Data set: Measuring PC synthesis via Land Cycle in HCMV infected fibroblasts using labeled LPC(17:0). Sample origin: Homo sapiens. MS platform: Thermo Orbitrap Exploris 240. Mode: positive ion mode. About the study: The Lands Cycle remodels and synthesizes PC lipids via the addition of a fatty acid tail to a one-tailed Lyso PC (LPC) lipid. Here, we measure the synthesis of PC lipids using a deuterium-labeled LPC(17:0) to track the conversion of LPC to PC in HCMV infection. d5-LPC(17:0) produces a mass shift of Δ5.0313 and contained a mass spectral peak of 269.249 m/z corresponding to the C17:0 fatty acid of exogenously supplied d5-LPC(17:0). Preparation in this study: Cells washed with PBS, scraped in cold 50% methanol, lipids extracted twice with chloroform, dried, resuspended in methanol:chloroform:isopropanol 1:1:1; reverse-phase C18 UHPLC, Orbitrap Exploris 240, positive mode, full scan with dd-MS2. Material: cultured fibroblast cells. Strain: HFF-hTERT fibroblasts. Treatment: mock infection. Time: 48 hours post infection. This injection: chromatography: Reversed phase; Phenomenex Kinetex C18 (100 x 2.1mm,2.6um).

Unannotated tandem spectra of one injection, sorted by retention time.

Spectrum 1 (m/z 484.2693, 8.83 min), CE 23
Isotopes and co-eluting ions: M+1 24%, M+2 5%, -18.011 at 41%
m/z	Relative intensity
66.9498	656
75.9808	654
89.0597	1770
164.1990	627
168.1675	580
205.0655	651
302.9444	624
314.7343	731
355.8173	811
399.1788	1473
467.2441	779
467.3595	1735
484.2743	10000

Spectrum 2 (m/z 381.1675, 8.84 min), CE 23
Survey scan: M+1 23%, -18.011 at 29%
m/z	Relative intensity
151.9852	126
381.1671	10000

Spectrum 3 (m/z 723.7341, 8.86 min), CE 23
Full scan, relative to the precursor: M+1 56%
m/z	Relative intensity
80.9483	5718
241.7432	6035
292.9713	5137
416.3426	4592
604.6036	10000
664.4614	5239

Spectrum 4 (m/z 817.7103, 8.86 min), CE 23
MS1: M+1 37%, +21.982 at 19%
m/z	Relative intensity
86.0964	109
184.0732	10000
185.0768	1287
186.0778	311
633.5792	322

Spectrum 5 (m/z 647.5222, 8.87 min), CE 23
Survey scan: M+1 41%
m/z	Relative intensity
264.2681	193
647.5212	10000

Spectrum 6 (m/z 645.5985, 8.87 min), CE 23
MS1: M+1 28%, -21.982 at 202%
m/z	Relative intensity
644.5929	199
645.5978	10000

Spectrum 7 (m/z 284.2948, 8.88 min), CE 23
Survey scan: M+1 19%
m/z	Relative intensity
284.2946	10000

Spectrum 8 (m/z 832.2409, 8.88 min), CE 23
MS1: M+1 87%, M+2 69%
m/z	Relative intensity
149.0448	430
164.0082	108
167.0553	222
184.0732	983
185.0768	221
221.0843	1469
225.0428	479
239.0948	1520
281.0512	1163
285.0101	123
295.1024	360
299.0615	2986
341.0183	320
355.0698	10000
356.0697	256
359.0284	942
369.1208	156
373.0796	261
400.9842	146
415.0363	1316
415.1255	102
418.9950	170
429.0883	1608
489.0548	514
503.1075	942
577.1258	195
690.6364	124
745.4738	145
789.5751	319
832.2421	137

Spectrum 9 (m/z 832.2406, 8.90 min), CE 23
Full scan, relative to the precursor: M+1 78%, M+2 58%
m/z	Relative intensity
149.0452	1177
167.0560	896
184.0736	1348
221.0844	2455
222.0854	1143
225.0433	899
239.0951	2262
240.0950	1410
281.0517	1110
282.0532	811
283.0498	815
299.0619	3513
300.0621	2529
301.0592	2388
355.0701	10000
356.0707	9502
357.0677	9409
358.0687	4346
359.0294	1019
360.0298	838
361.0272	1089
361.2745	1099
415.0374	851
416.0358	1527
417.0356	1774
418.0368	950
429.0889	803
430.0891	1360
431.0869	1410
432.0889	955
505.1047	1465
506.1092	890
652.6013	1153
747.4905	2876
748.4944	1658
776.5927	4685

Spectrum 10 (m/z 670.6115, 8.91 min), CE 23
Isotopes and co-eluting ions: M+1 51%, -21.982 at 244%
m/z	Relative intensity
670.6101	10000

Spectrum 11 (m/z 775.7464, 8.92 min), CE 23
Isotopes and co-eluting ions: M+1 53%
m/z	Relative intensity
85.1012	473
102.1276	10000
103.1310	218
106.0887	177
167.1375	216
184.0732	1989
211.1053	192
478.6782	193
532.0679	206
591.5311	266
612.3810	220
694.3593	199

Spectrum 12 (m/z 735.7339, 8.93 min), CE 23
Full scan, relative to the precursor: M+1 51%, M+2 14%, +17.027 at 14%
m/z	Relative intensity
79.1146	536
81.9900	613
88.1121	998
184.0732	10000
185.0768	1116
264.2686	768
333.3763	564
337.3820	531

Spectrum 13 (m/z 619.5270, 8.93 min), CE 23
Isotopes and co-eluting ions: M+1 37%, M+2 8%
m/z	Relative intensity
619.5305	10000

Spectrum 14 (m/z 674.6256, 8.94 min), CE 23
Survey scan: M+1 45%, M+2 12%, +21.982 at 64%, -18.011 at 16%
m/z	Relative intensity
89.0597	113
104.0513	126
133.0860	128
247.2420	100
264.2685	10000
265.2721	652
308.2754	188
326.2861	1360
366.3731	142
612.6068	1376
613.6100	142
656.6247	630
674.6253	4487

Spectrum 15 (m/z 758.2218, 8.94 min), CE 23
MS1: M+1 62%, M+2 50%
m/z	Relative intensity
82.0832	243
83.1201	278
102.1278	342
149.0451	749
167.0558	838
184.0733	10000
185.0667	269
221.0842	1653
225.0431	883
239.0947	1873
281.0507	3550
281.9386	250
292.7259	211
295.1040	755
299.0618	9604
341.0184	1180
355.0701	3896
355.0963	407
356.0704	241
356.1029	210
359.0281	3342
369.1206	374
372.2066	204
401.3142	235
415.0361	3655
415.0682	280
429.0884	5693
429.1237	320
503.1075	5312
571.0095	259
601.9330	304
675.5138	233
696.6091	1655
697.6109	456
740.6183	798
758.2202	666

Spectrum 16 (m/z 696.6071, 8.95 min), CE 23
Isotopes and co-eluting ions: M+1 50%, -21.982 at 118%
m/z	Relative intensity
696.6077	10000

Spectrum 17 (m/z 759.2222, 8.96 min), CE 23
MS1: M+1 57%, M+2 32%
m/z	Relative intensity
99.8669	213
149.0449	488
167.0555	496
184.0733	10000
185.0772	549
221.0849	784
225.0434	658
239.0957	660
240.0957	375
264.2697	376
281.0508	1184
282.0527	747
282.2981	231
295.1048	247
296.1046	339
299.0617	3699
300.0623	1732
307.1210	217
341.0182	453
355.0703	1350
356.0707	1333
359.0286	1416
360.0288	1092
415.0369	1235
416.0363	1157
429.0891	1326
430.0894	1718
503.1068	875
504.1075	1875
600.9716	226
696.6089	504
697.6123	347
759.2230	352

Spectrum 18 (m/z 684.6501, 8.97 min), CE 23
m/z	Relative intensity
73.0467	311
73.9535	135
88.1121	374
91.0574	280
149.0448	350
167.0554	271
221.0842	1115
223.0637	252
225.0426	1020
239.0946	1445
240.0950	294
281.0510	421
288.3499	128
295.1030	663
299.0613	974
300.0659	160
313.1144	150
341.0176	1388
342.0187	191
355.0415	234
355.0698	4758
356.0691	1295
359.0283	3071
360.0290	875
373.0792	147
415.0361	173
418.9951	214
427.2942	130
429.0883	10000
430.0891	3484
445.1200	170
475.0046	295
489.0546	560
490.0571	228
563.0762	186
657.1266	135

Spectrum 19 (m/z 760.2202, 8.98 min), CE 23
m/z	Relative intensity
149.0446	111
167.0551	112
184.0732	10000
185.0770	173
221.0841	252
225.0432	102
239.0953	200
241.0916	103
281.0515	339
282.0511	138
299.0616	981
300.0622	342
301.0591	529
313.2732	123
324.7931	106
355.0704	392
356.0703	225
357.0663	119
359.0282	237
360.0293	156
361.0265	217
369.3361	110
415.0375	219
416.0378	144
417.0351	335
429.0888	383
430.0884	231
431.0875	415
503.1062	251
504.1077	200
505.1059	576
760.2195	140

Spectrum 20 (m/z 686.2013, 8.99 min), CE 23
m/z	Relative intensity
130.1243	443
176.1022	451
221.0847	1185
223.0639	558
225.0427	1086
239.0224	493
239.0945	1031
240.0970	630
285.0096	487
295.1028	569
299.0615	1266
301.0596	692
336.8460	475
341.0175	928
355.0703	3293
356.0704	1793
357.0677	3599
359.0278	2271
360.0291	1859
361.0250	2556
391.3051	507
429.0883	4771
430.0889	3899
431.0860	10000
574.8104	489
643.5870	550
686.2031	1479

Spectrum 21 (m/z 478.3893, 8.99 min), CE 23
m/z	Relative intensity
116.8410	9507
184.0756	10000
321.1955	9126
436.1378	9277

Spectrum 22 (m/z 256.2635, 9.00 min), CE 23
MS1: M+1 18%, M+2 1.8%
m/z	Relative intensity
256.1860	67
256.2632	10000

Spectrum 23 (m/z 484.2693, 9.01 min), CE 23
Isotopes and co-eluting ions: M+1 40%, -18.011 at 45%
m/z	Relative intensity
58.0486	742
63.0939	843
79.0867	815
107.9672	832
133.0863	1758
186.9825	965
201.1118	939
209.1174	1438
308.0134	872
399.1754	958
467.3571	3022
484.2744	10000

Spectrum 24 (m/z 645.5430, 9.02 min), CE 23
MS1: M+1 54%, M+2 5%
m/z	Relative intensity
645.5423	10000

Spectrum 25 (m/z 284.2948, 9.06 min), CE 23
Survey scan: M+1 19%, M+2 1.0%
m/z	Relative intensity
284.2946	10000

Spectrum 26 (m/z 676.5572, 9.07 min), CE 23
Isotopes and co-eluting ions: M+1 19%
m/z	Relative intensity
71.9951	53
89.0595	65
113.9403	58
184.0532	69
250.2009	59
262.2528	60
266.7433	56
354.4226	58
384.8855	61
577.7751	56
591.4567	108
658.6345	196
676.5568	10000

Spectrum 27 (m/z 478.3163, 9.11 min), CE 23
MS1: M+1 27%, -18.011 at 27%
m/z	Relative intensity
166.9592	10000
393.2804	9736
395.2932	9219
426.8704	8848

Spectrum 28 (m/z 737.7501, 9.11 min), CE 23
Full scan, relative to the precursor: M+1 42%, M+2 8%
m/z	Relative intensity
116.0788	9263
122.9005	9824
184.0270	9360
393.1966	9038
617.4548	7900
652.4296	10000

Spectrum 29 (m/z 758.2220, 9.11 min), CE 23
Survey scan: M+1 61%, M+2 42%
m/z	Relative intensity
102.1280	333
141.0243	261
149.0452	988
167.0558	928
184.0732	10000
221.0845	1678
225.0435	963
239.0947	2605
281.0509	3381
295.1037	1212
299.0618	9370
341.0191	1011
355.0699	3865
359.0281	3750
405.1344	279
415.0367	4492
429.0885	6748
475.0029	357
503.1075	5815
527.3260	330
566.6068	296
678.6030	285
684.7689	313
758.2225	692

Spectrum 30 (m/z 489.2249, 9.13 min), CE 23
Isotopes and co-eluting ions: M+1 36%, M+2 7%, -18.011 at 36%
m/z	Relative intensity
103.8852	199
203.7743	129
298.9554	136
325.9233	165
377.1875	202
433.2509	384
489.2253	10000

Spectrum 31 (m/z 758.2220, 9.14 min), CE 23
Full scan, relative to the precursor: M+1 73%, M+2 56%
m/z	Relative intensity
114.1307	298
149.0451	611
167.0555	555
171.1173	311
184.0733	10000
185.0771	448
221.0842	562
225.0429	576
226.8318	274
230.2815	278
239.0950	1439
240.0965	568
281.0512	1929
282.0520	792
295.1033	287
299.0618	5244
299.6913	286
300.0612	2327
341.0193	738
342.0189	363
355.0703	2068
356.0699	1624
359.0291	1901
360.0294	1246
415.0370	2186
416.0355	1875
429.0880	2076
430.0897	3184
503.1079	1860
504.1076	2776
616.6061	366

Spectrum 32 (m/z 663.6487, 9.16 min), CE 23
m/z	Relative intensity
76.9663	129
207.1782	152
213.0224	152
241.2260	137
264.2688	587
265.2713	269
319.0195	160
380.3519	709
381.3550	892
472.1568	169
476.3166	155
495.2655	2345
496.2674	435
529.2623	141
545.3594	163
551.3278	7100
552.3318	1284
607.3902	10000
608.3946	2006
627.6270	186
645.6376	459

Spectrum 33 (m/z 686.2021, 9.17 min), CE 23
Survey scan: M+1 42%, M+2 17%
m/z	Relative intensity
73.0467	762
81.0444	358
99.8653	462
139.8899	367
199.0352	420
221.0845	1034
223.0804	382
239.0949	1296
241.0923	478
241.2831	422
295.1023	833
299.0638	516
300.0620	434
301.0576	436
341.0181	688
343.0168	842
355.0699	3897
356.0705	1440
357.0677	2804
359.0289	2435
360.0293	888
361.0256	2610
425.4939	394
429.0887	4454
430.0903	3901
431.0868	10000
541.7971	418
643.5845	656
686.2036	1637

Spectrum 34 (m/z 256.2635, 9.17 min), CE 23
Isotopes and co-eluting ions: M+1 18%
m/z	Relative intensity
256.2632	10000

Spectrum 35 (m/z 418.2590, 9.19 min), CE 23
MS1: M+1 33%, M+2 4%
m/z	Relative intensity
56.9137	5405
58.0889	5825
76.9532	6123
91.8792	5361
202.0658	7271
202.0889	10000
352.9578	4976
390.9080	5903

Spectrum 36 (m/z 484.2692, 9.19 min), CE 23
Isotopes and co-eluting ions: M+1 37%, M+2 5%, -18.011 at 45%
m/z	Relative intensity
65.0928	883
75.0777	880
89.0597	933
209.1175	983
399.1777	1094
467.3575	1688
484.2749	10000

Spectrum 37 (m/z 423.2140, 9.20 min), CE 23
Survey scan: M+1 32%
m/z	Relative intensity
57.9771	148
82.0754	162
98.9519	154
117.0900	158
133.0860	251
204.9901	148
423.2139	10000

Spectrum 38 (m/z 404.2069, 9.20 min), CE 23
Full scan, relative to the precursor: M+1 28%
m/z	Relative intensity
108.0137	8994
120.0603	6982
122.0150	9414
307.1956	7964
404.2080	10000

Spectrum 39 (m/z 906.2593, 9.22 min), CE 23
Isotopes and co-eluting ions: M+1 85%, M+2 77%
m/z	Relative intensity
101.0420	130
149.0446	598
167.0557	352
184.0733	917
185.0767	211
202.0887	245
221.0845	1832
225.0431	1244
239.0950	2240
281.0513	1026
285.0102	252
295.1030	1053
299.0618	2722
313.1140	187
339.0926	141
341.0183	995
355.0701	9287
356.0708	464
359.0284	2363
367.4142	147
369.1223	247
373.0818	286
400.9849	319
404.2586	137
415.0365	1122
418.9964	323
429.0887	10000
430.0900	393
475.0011	143
489.0565	377
503.1079	503
723.6263	140
778.6051	205
779.6075	146
837.6841	365
847.6195	297

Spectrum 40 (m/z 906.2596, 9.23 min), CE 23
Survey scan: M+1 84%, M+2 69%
m/z	Relative intensity
102.1278	709
149.0452	1868
167.0555	995
184.0733	5010
221.0845	3547
222.0846	1285
225.0433	2585
227.0402	1196
239.0949	4021
240.0967	1707
241.0922	1431
281.0519	1489
282.0516	835
295.1036	963
296.1039	1128
297.1006	892
299.0611	3625
300.0622	1786
301.0601	1626
341.0184	1508
343.0165	876
344.0161	700
355.0702	7769
356.0703	7285
357.0673	7085
358.0678	2854
359.0291	3630
360.0293	2236
361.0263	2925
362.0277	1200
415.0380	943
416.0380	1121
429.0884	8008
430.0895	9785
431.0862	10000
432.0867	6230
